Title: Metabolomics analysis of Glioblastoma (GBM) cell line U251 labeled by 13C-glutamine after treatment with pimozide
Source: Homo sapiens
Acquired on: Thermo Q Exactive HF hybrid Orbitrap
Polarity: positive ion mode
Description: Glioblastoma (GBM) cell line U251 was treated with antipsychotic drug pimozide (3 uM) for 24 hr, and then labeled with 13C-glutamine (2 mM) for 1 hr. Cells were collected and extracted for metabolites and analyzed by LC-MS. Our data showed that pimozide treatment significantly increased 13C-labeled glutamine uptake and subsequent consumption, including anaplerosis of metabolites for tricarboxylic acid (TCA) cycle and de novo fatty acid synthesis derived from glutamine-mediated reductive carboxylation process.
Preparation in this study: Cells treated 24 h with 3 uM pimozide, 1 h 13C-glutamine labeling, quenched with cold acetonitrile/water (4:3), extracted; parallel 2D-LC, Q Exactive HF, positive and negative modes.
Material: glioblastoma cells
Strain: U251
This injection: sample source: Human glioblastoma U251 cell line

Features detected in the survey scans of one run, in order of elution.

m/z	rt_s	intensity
222.169	1060	9.7e5
288.216	1060	4.7e5
364.232	1060	1.5e5
237.147	1062	2.9e5
380.227	1062	1.9e5
385.183	1063	4.6e5
285.169	1063	2.3e5
316.211	1063	1.7e5
235.191	1063	1.6e5
277.140	1063	1.6e5
255.159	1064	3.6e5
251.127	1064	5.7e5
149.023	1064	2.2e5
242.174	1064	1.7e5
233.117	1064	1.7e5
223.169	1065	3.9e5
311.146	1065	2.2e5
163.111	1065	2.2e5
343.294	1067	2.7e5
276.180	1068	1.6e5
296.242	1068	1.8e5
272.184	1069	2.5e5
307.151	1070	1.6e5
225.148	1070	2.2e5
273.253	1071	1.8e5
255.195	1071	2.3e5
266.151	1071	4.0e5
193.158	1071	2.7e5
251.181	1071	7.4e5
268.188	1072	2.2e5
175.148	1072	1.8e5
340.268	1072	3.7e5
211.169	1072	2.9e5
325.199	1072	1.6e5
99.044	1072	1.5e5
216.922	1073	2.3e5
243.099	1073	1.7e5
217.179	1074	1.8e5
109.101	1074	5.6e5
274.201	1074	8.3e5
292.175	1075	1.7e5
257.174	1075	1.5e5
61.028	1075	3.5e5
272.185	1076	3.3e5
221.153	1076	7.2e5
163.111	1076	3.2e5
274.274	1077	3.9e5
279.093	1077	2.9e5
309.209	1077	2.0e5
297.181	1078	4.8e5
290.268	1078	5.7e5
172.169	1079	9.7e5
240.195	1079	1.8e5
204.138	1079	3.3e5
249.112	1079	1.9e5
353.229	1080	1.6e5
294.203	1082	1.7e5
272.221	1082	5.9e5
254.211	1082	2.2e5
74.060	1083	3.2e5
183.138	1083	2.1e5
69.045	1083	3.6e5
237.167	1084	1.8e5
197.117	1084	1.7e5
281.173	1084	2.1e5
310.200	1084	2.0e5
332.182	1084	1.5e5
338.217	1086	1.5e5
253.177	1086	4.3e5
295.189	1086	2.0e5
265.142	1086	1.5e5
231.195	1086	7.0e5
145.122	1086	6.0e5
127.111	1086	5.3e5
141.091	1087	2.8e5
277.140	1087	5.8e5
286.200	1087	3.2e5
299.122	1087	2.9e5
300.216	1087	2.7e5
284.185	1087	2.4e5
195.137	1087	2.2e5
186.221	1087	7.2e5
181.122	1088	3.0e5
263.163	1088	6.1e5
267.195	1090	2.9e5
251.163	1090	1.7e5
318.190	1091	2.7e5
369.187	1091	1.5e5
225.148	1091	9.4e5
69.045	1091	3.4e5
282.206	1091	7.3e5
199.169	1092	4.2e5
69.045	1092	3.3e5
69.045	1093	3.6e5
283.190	1094	3.0e5
266.232	1094	5.5e5
271.188	1095	2.7e5
342.190	1096	1.5e5
241.179	1096	4.6e5
258.206	1096	2.4e5
197.117	1096	4.3e5
137.096	1096	2.5e5
233.174	1096	2.6e5
346.221	1097	2.6e5
156.120	1097	1.5e5
299.182	1098	8.7e5
277.200	1098	8.2e5
325.200	1098	1.5e5
171.138	1098	7.2e5
183.138	1101	2.2e5
302.195	1102	2.4e5
226.122	1104	1.9e5
267.195	1104	1.6e5
198.185	1106	2.1e5
235.132	1107	1.0e6
274.201	1107	3.6e5
253.179	1108	5.7e5
149.023	1108	4.7e5
177.054	1108	3.3e5
223.096	1109	3.1e5
294.227	1109	3.4e5
299.182	1109	2.6e5
171.138	1109	1.8e5
277.200	1109	1.7e5
338.252	1111	2.1e5
217.122	1111	2.0e5
69.045	1112	3.8e5
237.148	1113	1.8e5
197.153	1114	6.0e5
121.101	1114	3.1e5
139.112	1114	2.3e5
327.007	1115	5.3e5
329.004	1115	4.9e5
249.148	1117	1.5e5
311.183	1118	2.6e5
179.106	1118	2.8e5
413.057	1118	2.7e5
196.169	1119	3.8e5
69.045	1119	3.7e5
272.222	1120	9.0e5
256.199	1120	4.3e5
277.177	1120	3.8e5
300.252	1120	1.9e5
237.184	1121	5.9e5
421.316	1122	4.3e5
199.001	1122	4.0e5
398.240	1122	3.4e5
139.988	1122	1.9e5
407.301	1122	1.5e5
184.985	1122	2.0e5
157.974	1122	1.9e5
99.512	1122	1.7e5
270.315	1123	1.7e5
404.219	1123	2.5e5
387.193	1124	4.3e5
409.174	1124	6.3e5
309.205	1124	3.0e5
269.209	1124	2.7e5
186.185	1125	1.8e5
230.211	1125	1.8e5
213.185	1125	7.2e5
208.169	1125	1.5e5
372.310	1125	1.9e5
346.221	1126	1.6e5
230.247	1127	4.3e5
362.216	1127	1.8e5
468.308	1127	1.6e5
311.183	1129	2.3e5
231.138	1129	1.8e5
437.192	1129	1.8e5
415.212	1130	2.1e5
432.237	1130	5.1e5
113.060	1130	8.1e5
301.164	1130	7.7e5
323.146	1130	6.3e5
279.195	1130	1.6e5
69.045	1132	3.9e5
74.060	1133	2.6e5
200.237	1134	2.4e5
297.205	1137	1.5e5
241.177	1137	3.3e5
219.195	1137	2.3e5
236.222	1137	1.5e5
335.219	1138	5.2e5
320.183	1138	2.7e5
313.236	1138	2.6e5
330.263	1138	1.7e5
280.248	1140	2.5e5
263.221	1140	1.7e5
253.179	1140	1.6e5
225.185	1141	2.8e5
269.172	1141	5.0e5
313.198	1141	2.0e5
308.243	1141	2.1e5
197.153	1142	1.9e5
307.224	1142	1.8e5
251.164	1143	2.0e5
310.201	1144	1.1e6
326.196	1144	1.6e5
338.232	1144	1.5e5
